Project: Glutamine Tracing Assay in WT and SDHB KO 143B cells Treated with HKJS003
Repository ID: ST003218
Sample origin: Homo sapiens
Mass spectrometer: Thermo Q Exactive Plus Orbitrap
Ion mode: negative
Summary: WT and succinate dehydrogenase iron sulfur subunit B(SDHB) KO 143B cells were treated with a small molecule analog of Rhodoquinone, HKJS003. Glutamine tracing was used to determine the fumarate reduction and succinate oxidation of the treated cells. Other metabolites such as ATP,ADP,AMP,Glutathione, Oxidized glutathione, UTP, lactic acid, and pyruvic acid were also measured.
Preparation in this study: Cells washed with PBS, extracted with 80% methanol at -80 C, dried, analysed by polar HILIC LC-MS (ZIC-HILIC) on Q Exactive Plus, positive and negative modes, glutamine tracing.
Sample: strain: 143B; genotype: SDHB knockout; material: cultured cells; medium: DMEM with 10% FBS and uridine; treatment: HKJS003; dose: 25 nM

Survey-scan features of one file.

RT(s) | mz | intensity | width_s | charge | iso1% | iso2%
345 | 133.040 | 3.3e5 | 6 | - | - | -
345 | 139.050 | 3.1e5 | 23 | - | - | -
345 | 190.073 | 3.1e5 | 6 | - | - | -
345 | 123.019 | 3.0e5 | 6 | - | - | -
345 | 214.073 | 3.0e5 | 6 | - | - | -
345 | 97.039 | 3.0e5 | 13 | - | - | -
345 | 152.046 | 2.9e5 | 6 | - | - | -
345 | 138.030 | 2.9e5 | 6 | - | - | -
345 | 120.019 | 2.8e5 | 4 | - | - | -
345 | 150.030 | 2.8e5 | 6 | - | - | -
345 | 210.078 | 2.8e5 | 9 | - | - | -
345 | 135.030 | 2.7e5 | 6 | - | - | -
345 | 96.055 | 2.7e5 | 6 | - | - | -
345 | 185.082 | 2.7e5 | 9 | - | - | -
345 | 183.067 | 2.7e5 | 6 | - | - | -
345 | 164.046 | 2.7e5 | 6 | - | - | -
345 | 135.055 | 2.6e5 | 9 | - | - | -
345 | 200.093 | 2.6e5 | 6 | - | - | -
345 | 188.057 | 2.5e5 | 4 | - | - | -
345 | 196.062 | 2.5e5 | 6 | - | - | -
345 | 161.082 | 2.2e5 | 16 | - | - | -
345 | 212.094 | 2.1e5 | 6 | - | - | -
345 | 165.077 | 2.1e5 | 9 | - | - | -
345 | 199.073 | 2.0e5 | 4 | - | - | -
345 | 135.066 | 2.0e5 | 4 | - | - | -
345 | 156.056 | 2.0e5 | 6 | - | - | -
345 | 115.014 | 2.0e5 | 4 | - | - | -
345 | 228.089 | 2.0e5 | 4 | - | - | -
345 | 164.082 | 2.0e5 | 6 | - | - | -
345 | 305.082 | 1.9e5 | 10 | - | - | -
345 | 237.089 | 1.9e5 | 4 | - | - | -
345 | 162.078 | 1.9e5 | 7 | - | - | -
345 | 98.035 | 1.9e5 | 9 | - | - | -
345 | 155.035 | 1.8e5 | 4 | - | - | -
345 | 203.093 | 1.8e5 | 11 | - | - | -
345 | 230.104 | 1.8e5 | 4 | - | - | -
345 | 211.073 | 1.8e5 | 4 | - | - | -
345 | 142.040 | 1.8e5 | 4 | - | - | -
345 | 243.100 | 1.8e5 | 5 | - | - | -
345 | 151.061 | 1.7e5 | 4 | - | - | -
345 | 147.030 | 1.7e5 | 4 | - | - | -
345 | 140.045 | 1.7e5 | 6 | - | - | -
345 | 178.061 | 1.7e5 | 4 | - | - | -
345 | 130.050 | 1.6e5 | 17 | - | - | -
345 | 169.051 | 1.6e5 | 4 | - | - | -
345 | 213.078 | 1.6e5 | 4 | - | - | -
345 | 127.050 | 1.5e5 | 35 | - | - | -
345 | 176.046 | 1.5e5 | 6 | - | - | -
345 | 158.071 | 1.5e5 | 7 | - | - | -
345 | 242.104 | 1.3e5 | 4 | - | - | -
345 | 154.061 | 1.3e5 | 6 | - | - | -
345 | 229.084 | 1.3e5 | 4 | - | - | -
345 | 227.104 | 1.3e5 | 4 | - | - | -
345 | 209.031 | 1.3e5 | 13 | - | - | -
345 | 241.084 | 1.3e5 | 4 | - | - | -
345 | 172.070 | 1.3e5 | 4 | - | - | -
345 | 226.073 | 1.2e5 | 5 | - | - | -
345 | 193.072 | 1.2e5 | 6 | - | - | -
345 | 115.050 | 1.2e5 | 40 | - | - | -
345 | 119.034 | 1.1e5 | 17 | - | - | -
345 | 223.073 | 1.1e5 | 4 | - | - | -
345 | 302.001 | 1.1e5 | 17 | - | - | -
345 | 167.057 | 1.1e5 | 128 | - | - | -
345 | 230.068 | 1.0e5 | 3 | - | - | -
345 | 232.084 | 9.8e4 | 4 | - | - | -
345 | 252.100 | 9.6e4 | 5 | - | - | -
345 | 219.088 | 9.5e4 | 4 | - | - | -
345 | 197.082 | 9.3e4 | 6 | - | - | -
345 | 201.089 | 9.2e4 | 6 | - | - | -
345 | 126.019 | 9.0e4 | 27 | - | - | -
345 | 165.040 | 8.7e4 | 46 | - | - | -
345 | 299.068 | 8.7e4 | 10 | - | - | -
345 | 149.035 | 8.6e4 | 7 | - | - | -
345 | 222.078 | 8.3e4 | 3 | - | - | -
345 | 244.084 | 8.1e4 | 6 | - | - | -
345 | 115.029 | 8.1e4 | 4 | - | - | -
345 | 246.100 | 7.8e4 | 4 | - | - | -
345 | 247.094 | 7.8e4 | 14 | - | - | -
345 | 95.060 | 7.6e4 | 10 | - | - | -
345 | 153.030 | 7.5e4 | 20 | - | - | -
345 | 238.084 | 7.3e4 | 4 | - | - | -
345 | 253.084 | 7.3e4 | 7 | - | - | -
345 | 264.100 | 7.3e4 | 4 | - | - | -
345 | 178.072 | 7.3e4 | 11 | - | - | -
345 | 126.055 | 7.1e4 | 55 | - | - | -
345 | 271.095 | 7.0e4 | 7 | - | - | -
345 | 158.081 | 6.9e4 | 7 | - | - | -
345 | 187.097 | 6.9e4 | 27 | - | - | -
345 | 130.135 | 6.8e4 | 13 | - | - | -
345 | 226.109 | 6.7e4 | 4 | - | - | -
345 | 253.121 | 6.7e4 | 4 | - | - | -
345 | 249.089 | 6.5e4 | 5 | - | - | -
345 | 239.069 | 6.3e4 | 4 | - | - | -
345 | 227.068 | 6.1e4 | 6 | - | - | -
345 | 234.099 | 6.0e4 | 4 | - | - | -
345 | 231.100 | 5.9e4 | 4 | - | - | -
345 | 265.095 | 5.7e4 | 4 | - | - | -
345 | 322.115 | 5.7e4 | 17 | - | - | -
345 | 254.105 | 5.6e4 | 4 | - | - | -
345 | 226.084 | 5.5e4 | 4 | - | - | -
345 | 256.085 | 5.4e4 | 20 | - | - | -
345 | 229.072 | 5.2e4 | 4 | - | - | -
345 | 245.115 | 5.1e4 | 4 | - | - | -
345 | 224.069 | 5.0e4 | 6 | - | - | -
345 | 244.120 | 4.9e4 | 6 | - | - | -
346 | 100.039 | 2.9e5 | 14 | - | - | -
346 | 130.091 | 2.8e5 | 10 | - | - | -
346 | 174.040 | 1.5e5 | 16 | - | - | -
346 | 128.071 | 9.3e4 | 44 | - | - | -
346 | 246.109 | 5.0e4 | 11 | - | - | -
348 | 188.036 | 1.7e5 | 16 | - | - | -
348 | 360.121 | 1.2e5 | 9 | 1 | 8 | -
348 | 310.097 | 5.7e4 | 13 | - | - | -
348 | 283.068 | 6.5e4 | 14 | - | - | -
348 | 572.115 | 5.0e4 | 16 | 1 | 25 | -
349 | 322.009 | 3.7e5 | 13 | 1 | 10 | 10
349 | 132.041 | 9.2e4 | 6 | - | - | -
349 | 208.934 | 8.2e4 | 11 | - | - | -
349 | 135.011 | 6.6e4 | 39 | - | - | -
351 | 150.039 | 3.7e5 | 13 | - | - | -
351 | 149.040 | 1.8e5 | 13 | - | - | -
351 | 130.092 | 1.4e5 | 10 | - | - | -
351 | 116.049 | 1.1e5 | 16 | - | - | -
351 | 173.056 | 9.9e4 | 24 | - | - | -
351 | 377.048 | 8.2e4 | 10 | 1 | 15 | -
351 | 396.098 | 5.3e4 | 13 | - | - | -
351 | 145.086 | 5.3e4 | 25 | - | - | -
351 | 319.077 | 2.3e5 | 14 | - | - | -
352 | 187.072 | 2.5e5 | 16 | - | - | -
352 | 233.021 | 1.6e5 | 19 | - | - | -
352 | 429.155 | 1.5e5 | 10 | 1 | 24 | -
352 | 374.116 | 1.5e5 | 10 | - | - | -
352 | 107.037 | 8.1e4 | 7 | - | - | -
352 | 87.039 | 6.7e4 | 17 | - | - | -
352 | 144.029 | 6.7e4 | 14 | - | - | -
352 | 414.171 | 6.0e4 | 12 | 1 | 18 | -
354 | 74.023 | 3.2e5 | 13 | - | - | -
354 | 288.060 | 7.8e4 | 12 | - | - | -
354 | 152.071 | 5.3e4 | 11 | - | - | -
355 | 192.033 | 3.0e5 | 14 | - | - | -
355 | 150.043 | 1.8e5 | 14 | - | - | -
355 | 265.057 | 1.2e5 | 15 | - | - | -
355 | 251.105 | 1.1e5 | 17 | - | - | -
355 | 193.079 | 7.3e4 | 14 | - | - | -
355 | 155.107 | 7.0e4 | 94 | - | - | -
355 | 158.060 | 6.9e4 | 23 | - | - | -
355 | 115.029 | 5.3e4 | 6 | - | - | -
355 | 108.032 | 5.3e4 | 12 | - | - | -
357 | 176.002 | 2.1e5 | 16 | - | - | -
357 | 241.038 | 6.7e4 | 14 | - | - | -
357 | 119.034 | 6.1e4 | 38 | - | - | -
358 | 317.079 | 7.6e4 | 11 | - | - | -
358 | 372.118 | 5.9e4 | 12 | - | - | -
359 | 203.067 | 1.8e5 | 19 | - | - | -
359 | 104.034 | 1.3e5 | 17 | - | - | -
359 | 197.082 | 5.0e4 | 9 | - | - | -
361 | 231.023 | 4.1e5 | 14 | - | - | -
361 | 147.042 | 3.5e5 | 16 | - | - | -
361 | 168.027 | 1.6e5 | 14 | - | - | -
361 | 320.011 | 9.5e4 | 13 | - | - | -
361 | 199.133 | 6.8e4 | 56 | - | - | -
361 | 72.008 | 6.2e4 | 35 | - | - | -
361 | 144.110 | 5.2e4 | 35 | - | - | -
361 | 315.081 | 1.1e5 | 10 | - | - | -
362 | 74.023 | 4.0e5 | 19 | - | - | -
362 | 189.040 | 3.1e5 | 16 | - | - | -
362 | 167.034 | 2.3e5 | 15 | - | - | -
362 | 124.990 | 1.5e5 | 16 | - | - | -
362 | 117.019 | 1.2e5 | 6 | - | - | -
362 | 115.014 | 1.1e5 | 12 | - | - | -
362 | 172.991 | 8.7e4 | 16 | - | - | -
362 | 208.020 | 8.0e4 | 13 | - | - | -
362 | 193.073 | 6.6e4 | 12 | - | - | -
362 | 206.163 | 5.4e4 | 61 | - | - | -
362 | 123.030 | 5.1e4 | 6 | - | - | -
364 | 93.045 | 2.1e5 | 17 | - | - | -
364 | 94.003 | 1.2e5 | 12 | - | - | -
364 | 269.119 | 1.1e5 | 16 | - | - | -
364 | 84.044 | 9.9e4 | 20 | - | - | -
364 | 141.066 | 6.7e4 | 36 | - | - | -
365 | 82.953 | 5.2e4 | 20 | - | - | -
367 | 182.056 | 6.3e4 | 15 | - | - | -
367 | 150.001 | 4.9e4 | 15 | - | - | -
368 | 178.902 | 5.1e4 | 36 | - | - | -
368 | 90.932 | 5.1e4 | 28 | - | - | -
368 | 243.075 | 5.0e4 | 13 | - | - | -
370 | 242.078 | 2.3e5 | 13 | 1 | 11 | -
370 | 142.050 | 5.0e4 | 16 | - | - | -
371 | 185.021 | 5.3e4 | 15 | - | - | -
371 | 159.102 | 5.3e4 | 19 | - | - | -
372 | 107.037 | 9.3e4 | 7 | - | - | -
372 | 148.062 | 8.4e4 | 29 | - | - | -
372 | 204.913 | 7.6e4 | 39 | - | - | -
372 | 172.070 | 6.5e4 | 6 | - | - | -
372 | 115.029 | 5.1e4 | 10 | - | - | -
373 | 281.116 | 6.3e4 | 17 | - | - | -
374 | 117.019 | 1.2e5 | 6 | - | - | -
374 | 84.019 | 6.7e4 | 20 | - | - | -
374 | 168.049 | 5.8e4 | 78 | - | - | -
374 | 78.966 | 5.5e4 | 17 | - | - | -
374 | 137.966 | 5.1e4 | 25 | - | - | -
375 | 180.033 | 2.6e5 | 16 | - | - | -
378 | 228.932 | 1.5e5 | 26 | - | - | -
378 | 244.906 | 7.2e4 | 23 | - | - | -
378 | 74.992 | 6.9e4 | 45 | - | - | -
378 | 188.939 | 6.7e4 | 36 | - | - | -
378 | 299.128 | 5.0e4 | 15 | - | - | -
380 | 162.959 | 2.8e5 | 38 | - | - | -
380 | 234.932 | 5.2e4 | 22 | - | - | -
380 | 133.065 | 5.0e4 | 26 | - | - | -
381 | 122.966 | 1.0e5 | 46 | - | - | -
381 | 127.075 | 6.9e4 | 65 | - | - | -
381 | 77.968 | 6.2e4 | 58 | - | - | -
381 | 178.933 | 5.7e4 | 16 | - | - | -
384 | 146.081 | 1.6e5 | 16 | - | - | -
384 | 155.035 | 1.3e5 | 7 | - | - | -
384 | 199.073 | 1.2e5 | 7 | - | - | -
384 | 182.047 | 8.8e4 | 6 | - | - | -
384 | 115.029 | 8.7e4 | 6 | - | - | -
384 | 172.051 | 7.9e4 | 6 | - | - | -
384 | 212.058 | 7.6e4 | 6 | - | - | -
384 | 162.030 | 7.5e4 | 28 | - | - | -
384 | 117.045 | 7.4e4 | 48 | - | - | -
384 | 215.093 | 7.2e4 | 20 | - | - | -
384 | 246.100 | 7.0e4 | 5 | - | - | -
384 | 149.035 | 6.8e4 | 10 | - | - | -
384 | 147.055 | 6.8e4 | 19 | - | - | -
384 | 118.004 | 6.4e4 | 6 | - | - | -
384 | 201.089 | 6.0e4 | 15 | - | - | -
384 | 222.078 | 6.0e4 | 7 | - | - | -
384 | 218.068 | 5.9e4 | 10 | - | - | -
384 | 227.068 | 4.9e4 | 6 | - | - | -
386 | 117.020 | 1.5e5 | 7 | - | - | -
386 | 185.046 | 8.4e4 | 19 | - | - | -
386 | 187.073 | 6.7e4 | 10 | - | - | -
386 | 155.045 | 6.1e4 | 43 | - | - | -
386 | 113.060 | 6.0e4 | 59 | - | - | -
386 | 214.021 | 5.3e4 | 13 | - | - | -
386 | 164.065 | 5.2e4 | 17 | - | - | -
386 | 123.030 | 5.2e4 | 28 | - | - | -
386 | 108.032 | 4.9e4 | 10 | - | - | -
387 | 80.010 | 1.1e5 | 64 | - | - | -
387 | 116.065 | 9.3e4 | 14 | - | - | -
387 | 176.057 | 8.2e4 | 38 | - | - | -
387 | 94.040 | 7.1e4 | 27 | - | - | -
387 | 160.070 | 6.8e4 | 14 | - | - | -
387 | 220.083 | 6.3e4 | 8 | - | - | -
387 | 95.060 | 6.2e4 | 26 | - | - | -
387 | 84.019 | 6.1e4 | 9 | - | - | -
387 | 233.078 | 6.0e4 | 19 | - | - | -
387 | 97.003 | 5.8e4 | 14 | - | - | -
387 | 79.029 | 5.4e4 | 22 | - | - | -
387 | 94.992 | 5.3e4 | 59 | - | - | -
387 | 239.068 | 5.1e4 | 7 | - | - | -
387 | 174.062 | 4.8e4 | 7 | - | - | -
388 | 206.046 | 9.1e4 | 43 | - | - | -
389 | 283.079 | 1.4e5 | 31 | - | - | -
390 | 152.995 | 2.2e5 | 16 | - | - | -
390 | 116.078 | 7.4e4 | 13 | - | - | -
390 | 116.111 | 5.8e4 | 13 | - | - | -
390 | 256.059 | 5.5e4 | 23 | - | - | -
391 | 201.049 | 1.2e5 | 13 | - | - | -
391 | 262.029 | 9.7e4 | 10 | - | - | -
391 | 290.037 | 8.7e4 | 16 | - | - | -
391 | 156.063 | 8.5e4 | 14 | - | - | -
391 | 134.972 | 8.5e4 | 23 | - | - | -
391 | 297.071 | 7.7e4 | 13 | - | - | -
391 | 122.071 | 5.5e4 | 10 | - | - | -
393 | 255.133 | 2.4e5 | 13 | 1 | 15 | -
393 | 289.071 | 5.7e4 | 9 | - | - | -
393 | 145.086 | 5.2e4 | 14 | - | - | -
394 | 154.946 | 3.8e5 | 72 | - | - | -
394 | 172.051 | 7.0e4 | 9 | - | - | -
396 | 116.067 | 1.4e5 | 14 | - | - | -
396 | 194.939 | 9.9e4 | 43 | - | - | -
396 | 124.039 | 6.3e4 | 23 | - | - | -
397 | 187.097 | 8.8e4 | 59 | - | - | -
397 | 174.954 | 8.1e4 | 48 | - | - | -
399 | 282.085 | 2.0e5 | 14 | 1 | 7 | -
399 | 173.957 | 1.3e5 | 48 | - | - | -
399 | 213.149 | 5.1e4 | 12 | - | - | -
400 | 119.072 | 3.6e5 | 6 | - | - | -
400 | 116.075 | 1.0e5 | 14 | - | - | -
400 | 131.070 | 7.3e4 | 98 | - | - | -
401 | 96.976 | 1.7e5 | 156 | - | - | -
401 | 308.013 | 1.4e5 | 10 | 1 | 7 | -
401 | 323.987 | 5.9e4 | 9 | - | - | -
401 | 198.954 | 5.7e4 | 32 | - | - | -
403 | 169.086 | 5.3e4 | 16 | - | - | -
404 | 206.067 | 2.5e5 | 20 | - | - | -
404 | 117.020 | 1.9e5 | 19 | - | - | -
404 | 172.070 | 6.0e4 | 23 | - | - | -
404 | 142.050 | 5.3e4 | 20 | - | - | -
404 | 160.070 | 5.2e4 | 7 | - | - | -
406 | 180.056 | 1.4e5 | 16 | - | - | -
406 | 148.062 | 8.7e4 | 17 | - | - | -
406 | 176.057 | 7.3e4 | 9 | - | - | -
406 | 95.060 | 5.4e4 | 10 | - | - | -
406 | 189.089 | 5.2e4 | 9 | - | - | -
406 | 258.182 | 5.1e4 | 23 | - | - | -
407 | 237.089 | 1.4e5 | 14 | - | - | -
407 | 218.022 | 1.4e5 | 27 | - | - | -
407 | 336.899 | 1.2e5 | 17 | - | - | -
407 | 140.071 | 9.3e4 | 46 | - | - | -
407 | 103.998 | 9.2e4 | 121 | - | - | -
407 | 152.001 | 7.2e4 | 27 | - | - | -
407 | 84.019 | 6.6e4 | 11 | - | - | -
409 | 117.065 | 3.3e5 | 14 | - | - | -
409 | 421.079 | 1.8e5 | 19 | - | - | -
409 | 105.018 | 9.7e4 | 10 | - | - | -
409 | 141.091 | 6.9e4 | 128 | - | - | -
409 | 396.146 | 5.9e4 | 27 | - | - | -
409 | 608.162 | 1.1e5 | 19 | - | - | -
409 | 258.921 | 6.2e4 | 62 | - | - | -
409 | 499.150 | 5.3e4 | 36 | 1 | 22 | -
410 | 118.062 | 2.7e5 | 14 | - | - | -
410 | 266.048 | 1.0e5 | 17 | - | - | -
410 | 789.236 | 9.7e4 | 11 | 1 | 46 | -
410 | 392.158 | 8.5e4 | 16 | - | - | -
410 | 227.104 | 8.1e4 | 14 | - | - | -
410 | 362.018 | 5.5e4 | 13 | - | - | -
410 | 279.099 | 5.2e4 | 30 | - | - | -
410 | 380.029 | 5.1e4 | 11 | - | - | -
410 | 406.903 | 9.1e4 | 19 | - | - | -
411 | 168.077 | 3.6e5 | 14 | - | - | -
411 | 170.996 | 2.7e5 | 27 | - | - | -
411 | 187.108 | 2.7e5 | 13 | - | - | -
411 | 108.056 | 2.5e5 | 35 | - | - | -
411 | 119.049 | 2.3e5 | 11 | - | - | -
411 | 135.055 | 2.2e5 | 82 | - | - | -
411 | 361.141 | 1.9e5 | 9 | 1 | 18 | -
411 | 94.029 | 1.8e5 | 105 | - | - | -
411 | 174.067 | 1.6e5 | 26 | - | - | -
411 | 159.030 | 1.6e5 | 17 | - | - | -
411 | 89.013 | 1.6e5 | 16 | - | - | -
411 | 155.035 | 1.6e5 | 14 | - | - | -
411 | 191.093 | 1.5e5 | 26 | - | - | -
411 | 200.057 | 1.4e5 | 19 | - | - | -
411 | 147.030 | 1.3e5 | 24 | - | - | -
411 | 222.044 | 1.1e5 | 13 | - | - | -
411 | 213.078 | 1.1e5 | 40 | - | - | -
411 | 182.046 | 1.1e5 | 24 | - | - | -
411 | 116.034 | 8.5e4 | 30 | - | - | -
411 | 215.093 | 8.2e4 | 16 | - | - | -
411 | 300.026 | 7.7e4 | 16 | - | - | -
411 | 147.055 | 7.5e4 | 6 | - | - | -
411 | 185.046 | 7.5e4 | 11 | - | - | -
411 | 115.029 | 7.3e4 | 6 | - | - | -
411 | 187.073 | 6.9e4 | 11 | - | - | -
411 | 218.068 | 6.8e4 | 16 | - | - | -
411 | 149.035 | 6.8e4 | 24 | - | - | -
411 | 190.062 | 6.6e4 | 6 | - | - | -
411 | 413.999 | 6.3e4 | 14 | - | - | -
411 | 155.045 | 6.2e4 | 23 | - | - | -
411 | 220.083 | 5.1e4 | 6 | - | - | -
412 | 594.211 | 1.3e5 | 16 | 1 | 29 | -
412 | 564.184 | 9.9e4 | 11 | 1 | 35 | -
412 | 599.133 | 5.1e4 | 11 | 1 | 46 | -
413 | 391.155 | 4.3e5 | 15 | - | - | -
413 | 108.019 | 4.2e5 | 49 | - | - | -
413 | 162.066 | 4.0e5 | 27 | - | - | -
413 | 163.039 | 3.6e5 | 14 | - | - | -
413 | 144.056 | 3.4e5 | 26 | - | - | -
413 | 86.023 | 3.0e5 | 94 | - | - | -
413 | 119.024 | 2.6e5 | 26 | - | - | -
413 | 94.003 | 2.2e5 | 14 | - | - | -
413 | 196.062 | 1.9e5 | 26 | - | - | -
413 | 150.055 | 1.8e5 | 13 | - | - | -
413 | 120.019 | 1.7e5 | 16 | - | - | -
413 | 117.020 | 1.7e5 | 9 | - | - | -
413 | 146.054 | 1.7e5 | 36 | - | - | -
413 | 181.063 | 1.6e5 | 13 | - | - | -
413 | 115.014 | 1.5e5 | 16 | - | - | -
413 | 212.056 | 1.3e5 | 13 | - | - | -
413 | 151.050 | 1.3e5 | 30 | - | - | -
413 | 140.046 | 1.3e5 | 14 | - | - | -
413 | 158.071 | 1.2e5 | 26 | - | - | -
413 | 259.130 | 1.2e5 | 13 | - | - | -
413 | 602.153 | 1.1e5 | 14 | - | - | -
413 | 135.019 | 1.1e5 | 16 | - | - | -
413 | 134.060 | 1.1e5 | 17 | - | - | -
413 | 238.025 | 1.1e5 | 14 | - | - | -
413 | 193.073 | 1.0e5 | 16 | - | - | -
413 | 203.057 | 1.0e5 | 16 | - | - | -
413 | 406.108 | 1.0e5 | 17 | 1 | 15 | -
413 | 100.003 | 1.0e5 | 135 | - | - | -
413 | 177.041 | 9.9e4 | 30 | - | - | -
413 | 248.054 | 9.8e4 | 23 | - | - | -
413 | 122.071 | 8.8e4 | 10 | - | - | -
413 | 175.072 | 8.8e4 | 14 | - | - | -
413 | 176.082 | 8.7e4 | 35 | - | - | -
413 | 332.135 | 8.3e4 | 10 | - | - | -
413 | 514.225 | 8.2e4 | 17 | - | - | -
413 | 188.093 | 8.2e4 | 37 | - | - | -
413 | 172.070 | 8.0e4 | 13 | - | - | -
413 | 333.013 | 7.9e4 | 13 | - | - | -
413 | 176.057 | 7.4e4 | 6 | - | - | -
413 | 158.054 | 7.4e4 | 30 | - | - | -
413 | 72.008 | 7.3e4 | 63 | - | - | -
413 | 149.054 | 7.2e4 | 35 | - | - | -
